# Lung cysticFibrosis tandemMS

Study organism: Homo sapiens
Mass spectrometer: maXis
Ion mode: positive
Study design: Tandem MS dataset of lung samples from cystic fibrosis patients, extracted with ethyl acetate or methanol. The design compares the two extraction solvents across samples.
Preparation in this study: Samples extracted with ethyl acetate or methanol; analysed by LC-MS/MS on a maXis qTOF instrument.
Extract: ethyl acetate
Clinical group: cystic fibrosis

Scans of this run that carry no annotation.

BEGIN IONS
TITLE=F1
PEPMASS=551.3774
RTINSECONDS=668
122.0948 100
199.0914 92
481.2584 92
548.8635 81
549.2396 69
532.3395 62
243.9437 61
254.1343 61
168.0920 60
514.2993 60
174.0270 59
243.1272 59
385.2426 56
281.8675 55
239.0804 54
491.2820 54
520.3356 54
544.5917 54
415.2033 53
427.2319 52
230.1099 51
304.2149 51
END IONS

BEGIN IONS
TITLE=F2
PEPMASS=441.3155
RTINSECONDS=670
438.2421 100
439.2313 87
129.9875 79
375.7043 75
160.0702 73
237.0484 71
306.8962 69
232.1182 66
303.1402 66
360.4151 64
399.1462 64
399.2276 62
226.9531 61
257.1307 60
395.1933 60
220.2113 58
241.0440 58
439.3781 56
281.8542 53
144.0628 52
338.9076 52
378.6562 52
END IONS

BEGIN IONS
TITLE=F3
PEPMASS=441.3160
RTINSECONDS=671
438.2472 100
439.2415 72
299.1561 58
315.0988 42
433.8202 37
275.1081 36
137.0021 34
239.9271 32
240.1491 31
439.7702 31
133.9801 30
401.2755 30
205.9855 29
129.9829 28
224.9454 28
253.1299 28
271.1592 28
401.6622 28
439.5032 28
304.9719 27
312.8849 27
374.8988 27
END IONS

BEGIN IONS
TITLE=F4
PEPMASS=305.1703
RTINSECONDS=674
303.1351 100
303.1107 74
133.9016 43
192.8970 41
129.0701 40
262.1826 40
290.1708 38
285.2440 35
124.0435 34
235.1313 33
277.7505 32
202.0269 31
114.1325 31
265.9587 31
283.0909 30
283.1143 30
END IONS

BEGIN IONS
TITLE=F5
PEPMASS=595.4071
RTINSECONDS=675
173.0770 100
593.3524 87
509.2560 84
525.2863 75
324.9644 69
456.3195 65
439.3241 61
299.0014 51
262.2573 50
424.7644 50
240.2664 50
148.9244 48
256.9522 48
358.3711 48
178.9882 47
389.2636 47
543.4227 47
282.2820 46
529.3238 46
158.9697 45
352.8897 45
450.3131 44
END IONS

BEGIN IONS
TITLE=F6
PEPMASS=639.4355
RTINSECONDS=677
226.9472 100
570.3186 99
569.3098 89
287.1459 80
566.3658 80
626.5073 80
441.3443 77
165.0160 76
557.2366 76
404.9021 74
637.4331 71
513.2124 70
540.2175 69
129.0657 66
134.0192 66
259.1251 66
364.9273 66
409.2372 66
503.3493 66
524.8745 66
443.3318 64
500.8529 64
END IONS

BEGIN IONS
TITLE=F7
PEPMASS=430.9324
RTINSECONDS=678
226.9497 100
429.3143 34
158.9636 18
428.2517 15
345.1315 12
362.7639 12
366.7954 12
371.1443 12
236.9929 12
177.1137 11
140.0766 11
145.9577 11
149.0237 11
227.9496 10
297.1564 10
415.2477 10
311.2981 10
380.4309 9
429.2412 9
161.0607 9
416.2332 9
294.9451 8
END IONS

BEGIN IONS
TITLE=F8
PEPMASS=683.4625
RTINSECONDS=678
613.3282 100
681.3928 78
158.9669 56
679.5630 53
344.2312 51
455.3163 50
381.2773 49
402.7110 49
492.4243 49
243.8192 48
147.0775 46
258.9392 43
680.4917 43
527.2194 42
679.4800 42
227.0297 41
304.9715 41
485.2895 41
548.8242 40
553.3731 40
554.3002 40
283.2584 39
END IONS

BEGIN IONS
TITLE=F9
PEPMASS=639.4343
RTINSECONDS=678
269.3013 100
569.3204 99
637.3832 97
362.9345 82
637.4583 81
226.9487 79
570.6631 73
170.0941 72
263.2888 70
553.2865 69
155.0680 61
199.0940 61
283.2539 61
561.8575 60
280.1630 59
311.2995 59
617.4074 59
512.3470 58
295.9710 57
156.0780 56
337.1514 54
438.2065 54
END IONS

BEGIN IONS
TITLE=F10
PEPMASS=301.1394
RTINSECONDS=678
299.1813 100
299.2172 68
232.9735 64
299.1385 63
283.1795 59
162.9955 57
155.1894 53
229.0305 51
205.8226 46
299.3416 44
END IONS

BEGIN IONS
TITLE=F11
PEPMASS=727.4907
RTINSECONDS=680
692.8009 100
673.4888 86
146.9812 83
601.3247 80
158.9671 76
209.0406 75
235.1744 71
253.1870 70
306.1648 70
633.8643 68
657.3541 68
129.9873 67
513.8979 67
551.7371 64
226.9488 62
591.0266 61
662.9462 61
711.4569 61
174.9363 60
216.9025 60
466.8167 58
656.2833 58
END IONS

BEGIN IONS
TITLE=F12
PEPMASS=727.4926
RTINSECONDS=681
226.9521 100
295.2323 83
349.1730 72
527.8914 72
665.5556 72
530.8622 69
193.0464 67
261.1273 66
647.4547 65
164.9802 64
229.1360 64
331.1692 61
469.9034 61
686.4182 61
723.5059 61
304.9752 59
345.9092 59
321.0631 58
339.2866 58
455.2529 58
684.6450 58
558.8531 57
END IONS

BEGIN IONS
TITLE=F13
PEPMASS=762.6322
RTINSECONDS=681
184.0726 100
226.9528 24
759.4474 18
185.0738 16
760.5681 14
217.9203 13
760.5319 10
741.8953 9
242.9224 9
665.5197 8
166.0629 8
558.8578 8
691.5336 8
715.8091 7
218.9082 7
657.3638 7
120.8384 7
135.0044 7
186.0745 7
676.3569 7
362.9195 7
650.8306 7
END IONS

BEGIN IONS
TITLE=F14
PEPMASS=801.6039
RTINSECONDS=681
799.6440 100
227.2007 84
799.4905 82
799.6965 78
441.2965 77
226.9506 74
184.0738 66
339.2847 66
498.9034 62
282.9573 58
605.5712 57
531.3527 56
442.3060 54
666.5069 54
743.9722 53
664.8782 51
165.9476 49
216.9170 49
490.6734 49
158.9610 48
287.2908 48
355.2102 48
END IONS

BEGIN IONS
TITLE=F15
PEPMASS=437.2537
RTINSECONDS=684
434.2050 100
231.2003 72
142.1681 68
172.1135 64
216.9269 64
372.9669 62
222.1193 58
163.0005 55
227.1585 53
380.9393 52
400.1598 52
405.1539 52
295.1466 51
434.2838 48
155.1448 47
158.9644 47
206.9972 47
243.9434 47
300.9166 46
321.1412 46
357.2789 45
393.3202 45
END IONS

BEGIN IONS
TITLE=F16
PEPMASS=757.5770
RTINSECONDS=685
184.0721 100
755.4539 94
226.9495 59
147.9883 33
691.4593 32
158.9604 30
430.9358 27
216.9225 26
235.1739 25
159.1223 24
754.8252 24
281.0525 23
401.9416 23
753.5358 22
180.9547 22
341.1152 21
400.3864 21
484.0714 21
715.3928 21
754.8908 21
420.8891 21
552.9373 21
END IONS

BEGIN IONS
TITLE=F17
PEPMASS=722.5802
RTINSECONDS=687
226.9501 100
317.2030 87
276.8990 82
398.3986 75
104.1077 71
680.7923 71
587.8375 70
396.8831 67
678.3495 67
158.9582 65
177.1083 63
501.2931 63
295.1807 62
521.7653 61
410.8521 58
451.8628 58
720.4572 58
160.9647 57
291.1917 57
300.9890 57
657.6028 57
226.9786 56
END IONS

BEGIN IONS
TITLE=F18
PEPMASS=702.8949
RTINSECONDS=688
264.2682 100
430.9148 45
520.5086 40
226.9522 34
682.5612 34
158.9640 28
521.5068 27
683.5606 27
701.3883 25
265.2705 24
566.8851 20
252.2694 19
227.9517 18
282.2772 18
362.9308 17
522.4979 16
699.4247 14
498.8961 13
361.2538 12
293.6892 12
425.9045 12
700.8776 12
END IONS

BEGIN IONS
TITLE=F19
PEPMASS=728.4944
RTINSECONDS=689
184.0741 100
657.3639 100
210.9519 73
725.0312 70
527.2792 64
373.1633 63
169.0088 59
198.1577 59
592.7977 58
498.8424 57
352.9043 55
726.5190 55
385.1449 53
430.9196 52
584.2551 52
154.0392 51
252.8798 51
199.0071 49
265.9590 49
338.2740 48
436.3805 48
656.2880 48
END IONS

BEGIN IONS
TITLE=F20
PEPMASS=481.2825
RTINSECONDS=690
442.3009 100
216.9233 58
277.9072 56
479.2407 49
441.2987 42
446.7952 39
200.0951 37
478.2877 37
479.7799 37
479.1570 36
479.2773 36
217.1021 35
209.0437 34
296.2285 34
333.7236 33
344.8599 33
239.0254 32
170.0868 31
428.1830 29
478.2385 28
479.3312 28
447.3695 27
END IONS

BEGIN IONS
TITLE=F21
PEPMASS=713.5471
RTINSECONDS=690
711.4268 100
711.6505 45
290.1682 44
184.0758 42
130.0033 41
283.2926 40
664.4590 40
497.2361 40
158.9648 39
674.6209 38
363.1818 38
299.9174 37
150.9807 36
221.9777 36
402.1972 36
242.9136 35
401.9390 35
265.9608 35
591.3563 35
411.2124 34
446.9677 34
508.9227 34
END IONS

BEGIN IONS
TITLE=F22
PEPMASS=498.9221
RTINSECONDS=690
226.9512 100
362.9239 25
158.9628 24
497.2534 19
250.2535 16
458.9493 14
305.1773 11
271.0843 10
456.3327 10
497.4136 10
496.2473 10
455.2326 9
292.9130 9
363.9367 9
389.1698 9
393.2148 8
429.3447 8
471.9378 8
228.9549 8
495.7909 8
292.9604 8
430.9245 8
END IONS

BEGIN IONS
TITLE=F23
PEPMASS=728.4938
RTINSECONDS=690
197.9732 100
216.9204 83
507.5233 80
535.3075 70
455.3217 69
201.9851 66
265.9660 65
453.9007 63
307.9676 60
524.4698 60
663.4697 60
661.8871 59
725.4269 59
591.3611 58
646.2720 58
659.0546 58
661.3089 58
711.4844 57
195.2367 56
589.5289 56
654.4100 56
680.6855 56
END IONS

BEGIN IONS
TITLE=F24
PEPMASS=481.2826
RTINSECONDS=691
441.2939 100
478.3158 63
199.0520 43
347.1684 37
415.1706 36
417.1796 36
435.2257 35
437.3409 33
239.1449 32
341.3362 31
479.2679 31
213.0461 30
199.0941 30
149.0222 28
442.3078 28
107.0082 28
409.8329 27
425.3954 27
443.3274 26
391.2518 26
445.0675 26
447.2485 26
END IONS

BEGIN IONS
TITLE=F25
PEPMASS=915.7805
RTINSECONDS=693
469.3629 100
470.3652 27
469.3282 26
914.1725 17
265.9631 16
146.9776 15
627.5323 15
226.9531 14
471.3750 14
782.5525 14
649.9569 11
409.8887 11
339.0057 10
158.0200 10
848.5643 10
628.5546 10
783.5546 10
305.2388 10
466.0722 10
811.4654 10
605.9179 10
443.9344 9
END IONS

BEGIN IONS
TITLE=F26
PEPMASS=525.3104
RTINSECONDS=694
522.5914 100
523.2784 80
507.6966 73
518.8293 59
477.3978 58
275.0482 55
211.1424 54
426.9558 54
523.4398 53
268.2981 52
394.8723 51
216.9208 50
320.8632 49
456.3271 48
455.3021 46
522.2664 46
246.0297 45
369.2073 45
181.7774 44
400.7729 44
523.3480 44
129.9871 43
END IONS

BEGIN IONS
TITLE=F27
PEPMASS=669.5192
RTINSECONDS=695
667.4014 100
226.9498 71
129.9917 35
469.9251 19
265.9594 18
634.8752 17
566.9123 16
656.9703 16
468.8856 15
560.1232 15
158.9627 15
327.0543 15
617.9460 15
623.4825 15
529.2539 15
599.3055 15
307.2269 14
539.5281 14
402.2678 14
590.8127 14
666.4225 14
454.8450 14
END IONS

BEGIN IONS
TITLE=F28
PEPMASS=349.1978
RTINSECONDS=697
347.1625 100
347.1910 62
152.1390 61
347.1131 56
276.1221 53
222.2235 50
219.2205 48
108.0770 46
243.1304 43
158.9646 42
281.2433 39
313.2762 39
347.1372 39
304.2671 38
279.0223 36
280.9532 35
333.3126 35
344.9777 35
END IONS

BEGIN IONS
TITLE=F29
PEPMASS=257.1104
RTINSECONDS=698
225.1392 100
157.1461 75
113.0597 73
239.1603 73
98.8869 71
255.0633 66
152.0579 62
254.9753 62
167.0951 59
255.1233 59
239.1357 55
194.8973 53
121.9234 51
END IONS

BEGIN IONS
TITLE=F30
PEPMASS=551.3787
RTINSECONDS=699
481.2601 100
549.3557 41
265.9752 37
303.1511 32
479.2629 32
122.0992 30
467.7495 30
216.1266 29
156.0756 27
413.2474 27
531.4078 27
199.0913 27
548.3585 27
142.0615 26
496.2596 26
213.1369 26
311.1873 26
465.2573 26
482.2556 26
427.2234 25
457.3012 25
549.2720 25
END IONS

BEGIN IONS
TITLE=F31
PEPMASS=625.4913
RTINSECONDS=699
623.3741 100
610.5405 30
427.1574 29
215.0690 26
622.4352 25
360.1616 24
255.9291 24
283.2617 24
362.9307 24
133.0260 23
158.9625 23
105.0701 22
449.1142 22
472.8663 22
216.9257 22
559.3092 21
559.3986 21
363.9282 20
418.3180 20
511.2219 20
561.4897 20
201.9591 20
END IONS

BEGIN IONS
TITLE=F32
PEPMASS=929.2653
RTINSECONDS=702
226.9491 100
342.0143 88
362.9217 85
446.1281 71
355.0619 69
299.0622 65
356.0667 60
371.0999 60
429.0890 60
197.9700 59
917.6057 58
927.0069 52
253.0712 51
624.4621 51
493.2945 49
216.9258 48
146.9834 47
883.7000 47
285.0225 46
558.0538 46
224.0629 44
373.1036 42
END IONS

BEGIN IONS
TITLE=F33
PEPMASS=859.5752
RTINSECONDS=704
226.9477 100
411.3280 97
855.5905 84
294.9498 81
321.0484 81
589.4733 72
158.9593 68
362.9190 65
265.9618 63
281.2527 63
385.3044 62
700.7975 62
657.4751 61
221.1507 60
455.3202 60
683.2601 58
811.6072 58
211.0065 57
419.1767 57
351.1531 56
441.2965 56
386.3087 54
END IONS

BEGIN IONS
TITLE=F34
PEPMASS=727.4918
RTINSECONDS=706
589.4708 100
590.4816 92
265.9619 90
133.0833 86
685.4346 84
680.4435 70
693.4178 60
624.3822 56
725.3939 56
625.1978 55
724.3985 53
349.1761 51
567.3193 51
350.1772 50
585.3466 50
723.4243 50
563.9484 50
609.6951 49
183.0941 48
239.0709 48
686.5563 48
725.4680 48
END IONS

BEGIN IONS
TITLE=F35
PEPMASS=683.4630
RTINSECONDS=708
681.4711 100
613.3362 79
681.4224 78
174.0898 59
226.9514 58
616.4971 58
262.1055 54
200.0862 53
296.0463 53
329.1699 53
170.0916 50
463.2466 50
681.2445 50
313.2014 49
551.9981 49
355.2551 48
530.4037 48
280.2030 47
310.1843 47
430.9157 47
615.5748 46
625.3522 45
END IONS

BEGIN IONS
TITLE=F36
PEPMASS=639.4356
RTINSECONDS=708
569.3150 100
366.3692 75
230.1459 49
249.0692 45
614.0999 45
637.1837 43
569.8698 40
306.2375 40
277.0349 39
312.3288 39
121.0681 38
555.5797 38
635.6456 37
254.2451 37
427.2060 37
457.3011 37
485.7849 37
636.9025 36
226.9698 35
122.0991 35
275.0385 35
441.2353 35
END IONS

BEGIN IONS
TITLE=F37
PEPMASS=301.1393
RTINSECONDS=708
299.1886 100
258.1076 60
285.1366 60
115.8821 51
283.1781 50
299.1006 47
111.8760 46
235.7878 46
143.1067 43
224.1402 40
299.2143 39
230.9343 38
END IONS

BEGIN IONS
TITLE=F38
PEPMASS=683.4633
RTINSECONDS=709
615.4940 100
305.1523 75
226.9548 58
681.4260 53
265.9556 39
611.3569 37
613.3366 37
440.5127 35
616.5034 34
385.1720 33
681.5749 31
199.0968 30
512.9642 30
599.2426 30
349.6601 29
375.9083 29
281.0529 29
372.9518 27
649.6179 27
681.7847 27
577.4413 26
614.2576 26
END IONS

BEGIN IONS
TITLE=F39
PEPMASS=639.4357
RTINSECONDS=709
569.3127 100
637.3604 76
149.1379 69
573.4135 56
232.9097 55
617.3976 54
581.9584 52
165.0097 50
366.3756 50
301.3379 47
313.2754 47
400.1799 47
474.2151 47
258.1012 45
364.9316 45
136.1162 44
275.0340 44
636.3536 44
332.1763 43
333.0035 43
437.3325 43
591.3887 43
END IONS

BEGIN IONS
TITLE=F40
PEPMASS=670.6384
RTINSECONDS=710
226.9477 100
362.9252 75
667.4021 74
668.4099 66
158.9653 65
605.5161 51
197.9769 45
469.9134 40
470.3604 39
430.9032 35
279.0453 34
129.9881 34
601.2264 33
668.5175 33
258.1105 31
332.9164 30
155.0680 30
498.4245 30
561.2070 30
401.9432 29
668.6230 28
283.2581 27
END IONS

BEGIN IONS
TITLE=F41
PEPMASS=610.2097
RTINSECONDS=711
355.0691 100
285.0070 47
221.0835 41
356.0722 40
281.0516 39
239.0915 38
357.0677 27
415.0378 25
299.0643 24
430.3719 21
266.9968 21
150.0455 19
268.9925 19
420.9852 17
577.1243 17
149.0392 15
222.0825 15
336.9396 14
226.9518 14
578.1185 14
418.9943 12
255.2548 12
END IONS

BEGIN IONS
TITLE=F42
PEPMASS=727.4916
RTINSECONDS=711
725.5234 100
617.5755 94
685.4264 92
413.2270 88
296.1935 83
386.9975 78
151.0341 77
725.5860 74
724.5822 71
365.2159 69
129.9894 68
595.3286 68
723.8044 68
184.1023 66
201.0046 65
663.4372 65
469.9290 64
528.8835 64
724.9475 62
392.2912 61
413.2876 61
593.0008 61
END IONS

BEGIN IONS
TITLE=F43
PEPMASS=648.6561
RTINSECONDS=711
264.2666 100
630.6147 39
631.6192 28
632.6312 19
633.6379 14
612.6062 13
282.2786 13
158.9675 11
265.2684 11
252.2701 10
226.9476 10
624.7552 9
283.2838 9
613.6086 8
645.3748 8
311.9422 8
319.7311 7
614.6236 7
521.3794 7
253.2746 6
639.4958 6
159.0848 6
END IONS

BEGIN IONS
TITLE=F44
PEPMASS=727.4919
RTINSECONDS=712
725.4050 100
589.4846 93
242.7705 73
274.2276 72
420.8817 63
109.0990 61
676.6882 61
723.6498 61
439.1986 54
657.5564 54
682.6530 54
206.0854 53
453.9338 53
476.3123 53
192.1105 52
425.1741 52
279.1950 50
680.2276 50
374.0940 49
686.4343 49
725.5510 49
140.0814 48
END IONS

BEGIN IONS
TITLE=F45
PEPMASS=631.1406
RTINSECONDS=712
226.9505 100
362.9243 84
158.9630 73
629.3997 51
217.1048 46
430.9150 44
498.8983 40
264.2626 35
629.3582 35
233.8156 28
627.3144 28
627.3655 28
609.7301 27
617.4050 27
294.9355 26
268.2937 22
177.1244 22
555.4347 22
573.2996 22
427.3141 22
515.8298 22
120.9872 21
END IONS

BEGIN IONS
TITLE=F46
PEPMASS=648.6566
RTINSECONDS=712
264.2699 100
630.6154 69
631.6213 57
282.2804 44
632.6356 39
252.2681 34
265.2701 29
645.3861 18
633.6295 13
138.1338 12
158.9671 11
166.1963 10
249.2516 10
287.1190 10
266.2641 10
614.6263 10
613.6665 9
247.1234 9
149.1307 9
200.9286 9
441.7582 9
612.5931 9
END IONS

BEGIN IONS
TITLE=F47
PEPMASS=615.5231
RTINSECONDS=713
613.3412 100
357.0664 82
613.1863 70
612.1829 44
358.0686 33
283.0399 29
267.9977 27
356.0690 25
221.0860 22
286.0194 21
240.0922 21
268.9931 20
355.0695 20
286.9998 18
300.0639 18
281.0487 18
285.0051 18
149.0627 18
343.0108 17
420.9981 16
284.0762 15
200.9343 13
END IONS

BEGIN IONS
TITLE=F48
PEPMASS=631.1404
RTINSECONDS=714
362.9219 100
430.9156 80
627.3616 72
226.9543 72
264.2694 62
158.9624 61
628.3721 48
593.8211 44
629.5609 42
614.2786 41
629.5032 41
565.2924 39
425.1541 36
287.1429 35
236.9567 34
213.0726 34
286.3176 34
435.0688 34
627.5093 33
266.2872 32
393.3015 32
445.3496 32
END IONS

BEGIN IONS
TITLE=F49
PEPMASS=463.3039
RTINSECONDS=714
463.3006 100
393.2042 27
461.1617 19
290.1783 13
135.1179 13
373.1293 13
107.0722 13
133.0859 12
139.1131 12
263.1700 12
389.2363 12
291.9500 11
272.1038 11
461.3161 10
393.2423 10
254.8709 10
327.9373 10
293.1717 9
378.2076 9
395.2015 9
461.3676 9
226.9476 9
END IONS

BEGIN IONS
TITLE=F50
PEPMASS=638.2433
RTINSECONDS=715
635.1176 100
635.6508 90
430.9178 85
275.0411 83
362.9296 77
226.9497 71
363.9402 70
569.3154 64
366.3702 63
553.2993 60
473.2011 55
368.9482 53
617.4184 47
581.3452 46
258.1368 45
122.0949 45
255.2458 45
635.9399 45
294.9456 43
265.9606 42
254.1884 42
294.8260 42
END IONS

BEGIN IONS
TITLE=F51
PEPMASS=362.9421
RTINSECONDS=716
226.9503 100
158.9642 63
361.1462 16
361.2296 16
320.0120 14
156.8145 10
323.0943 8
115.9848 8
120.9826 8
156.9814 8
361.1908 8
347.3275 8
275.0977 7
237.0694 7
297.1734 6
160.9672 6
360.1350 6
174.0792 6
259.0255 6
200.1226 5
319.1122 5
360.2104 5
END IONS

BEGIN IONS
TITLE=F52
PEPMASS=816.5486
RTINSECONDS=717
226.9473 100
184.0735 88
173.0750 58
813.6200 56
339.2935 51
122.1012 45
644.5920 44
292.9563 42
415.2635 42
406.3441 38
401.2668 37
482.2350 37
795.6750 36
812.5926 36
174.9439 36
385.2303 35
623.3123 35
439.1355 34
710.3364 34
572.5463 32
813.5183 32
764.1078 31
END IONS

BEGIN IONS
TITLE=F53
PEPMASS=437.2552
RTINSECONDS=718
402.7633 100
290.9715 89
435.2758 86
350.1143 83
435.3583 76
355.1317 75
138.8761 74
435.2224 72
338.1351 64
300.0824 62
368.1268 61
349.1880 58
419.1856 58
300.9618 57
329.1666 57
219.0997 56
291.9599 56
299.0459 54
371.2405 54
352.1050 51
434.3258 51
267.1023 50
END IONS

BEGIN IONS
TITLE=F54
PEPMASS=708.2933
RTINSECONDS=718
667.2362 100
669.2286 83
668.2387 43
670.2427 28
651.2016 27
653.2043 21
671.2065 19
415.1071 18
433.1187 16
654.2184 14
315.0635 13
705.3143 10
197.0530 10
596.1458 10
611.1704 10
705.4905 10
573.2567 9
640.4409 9
681.6917 9
334.0793 9
643.3438 9
405.0023 9
END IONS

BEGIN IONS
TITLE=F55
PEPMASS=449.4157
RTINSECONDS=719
381.2928 100
299.2464 45
446.3670 43
433.2001 41
447.1363 41
340.1659 40
261.1314 37
353.0213 36
393.2194 36
389.1821 35
403.2854 35
243.9476 34
382.0873 34
303.8342 33
409.3311 32
447.3132 32
362.1253 32
444.8971 30
447.1870 30
447.2207 30
366.1570 29
419.2398 29
END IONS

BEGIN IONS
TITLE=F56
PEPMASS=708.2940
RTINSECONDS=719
667.2357 100
651.2076 60
668.2377 55
652.2112 32
669.2368 32
706.4823 31
670.2344 27
654.2061 19
445.0398 18
383.0888 15
672.2158 15
614.1811 14
686.2388 14
279.1161 13
611.1752 13
639.4078 12
495.2625 12
435.2522 11
653.2073 11
671.2242 11
705.4080 11
706.5657 11
END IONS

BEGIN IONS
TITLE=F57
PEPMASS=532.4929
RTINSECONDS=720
530.4011 100
529.8170 95
530.3521 47
331.2174 46
366.1265 46
158.9776 44
417.8031 44
463.7710 44
483.0763 44
368.7656 44
126.0328 42
404.1832 42
467.3253 42
122.9915 41
332.1489 41
332.1812 41
368.1334 39
289.9382 38
331.0327 38
529.3323 38
109.0703 37
256.2613 37
END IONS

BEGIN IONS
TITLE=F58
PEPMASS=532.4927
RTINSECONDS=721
529.3160 100
529.8098 86
226.9511 81
530.3121 64
529.8492 61
438.3742 58
300.7138 57
471.4106 53
529.3502 53
170.1283 52
305.1536 50
173.0798 49
282.3056 48
149.0969 47
332.1564 47
366.1306 47
157.0941 44
221.1574 44
489.6877 44
257.1024 43
121.0640 42
320.1420 42
END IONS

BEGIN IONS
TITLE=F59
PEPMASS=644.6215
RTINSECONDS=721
264.2688 100
630.6179 86
282.2802 46
265.2636 19
641.4385 15
473.2039 14
641.4008 14
642.4141 14
429.2128 12
429.2705 12
631.6281 12
439.2227 11
440.2465 10
216.8501 10
471.7519 10
220.1290 10
276.0398 9
393.2132 9
515.2841 9
135.0024 9
222.0873 9
234.9337 9
END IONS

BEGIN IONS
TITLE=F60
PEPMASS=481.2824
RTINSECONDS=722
149.0263 100
441.2980 99
474.3084 64
267.2780 60
367.0969 52
193.9570 51
333.2216 50
165.0058 49
405.3187 49
226.9400 48
265.7774 44
479.2270 44
337.1189 42
343.2393 42
478.3284 42
374.4096 41
478.2290 41
209.0348 40
414.1540 39
349.1806 37
375.2416 37
463.2085 37
END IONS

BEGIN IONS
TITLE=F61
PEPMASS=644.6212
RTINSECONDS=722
264.2666 100
630.6163 94
282.2796 26
642.3914 24
252.2670 22
631.6279 20
641.4091 17
642.6132 16
440.3001 15
577.5087 15
133.0835 14
430.8995 13
641.8985 13
208.8565 12
557.2640 12
362.9121 12
369.3722 12
640.4083 12
135.1316 11
265.9688 11
441.2089 11
440.9474 11
END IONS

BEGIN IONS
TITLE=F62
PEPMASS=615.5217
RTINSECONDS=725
613.3417 100
594.5269 16
265.2774 15
530.2312 14
264.2686 13
252.2766 11
595.5352 9
573.3009 9
283.2827 9
612.3577 9
267.0217 9
243.1929 8
358.0780 8
287.2444 8
456.2607 8
282.2812 8
365.1600 8
585.3486 8
493.5169 8
158.9624 8
571.4636 8
578.1270 8
END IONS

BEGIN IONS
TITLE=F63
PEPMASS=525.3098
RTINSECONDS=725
523.2968 100
522.3434 63
522.3139 55
486.9843 53
301.1765 51
455.2903 48
419.2354 43
267.2102 41
457.2599 40
522.1945 38
441.3286 38
462.2637 38
522.6094 38
184.8839 36
243.1215 35
266.1706 35
381.3329 35
173.0786 34
413.2930 34
262.1449 33
416.3726 33
482.4509 33
END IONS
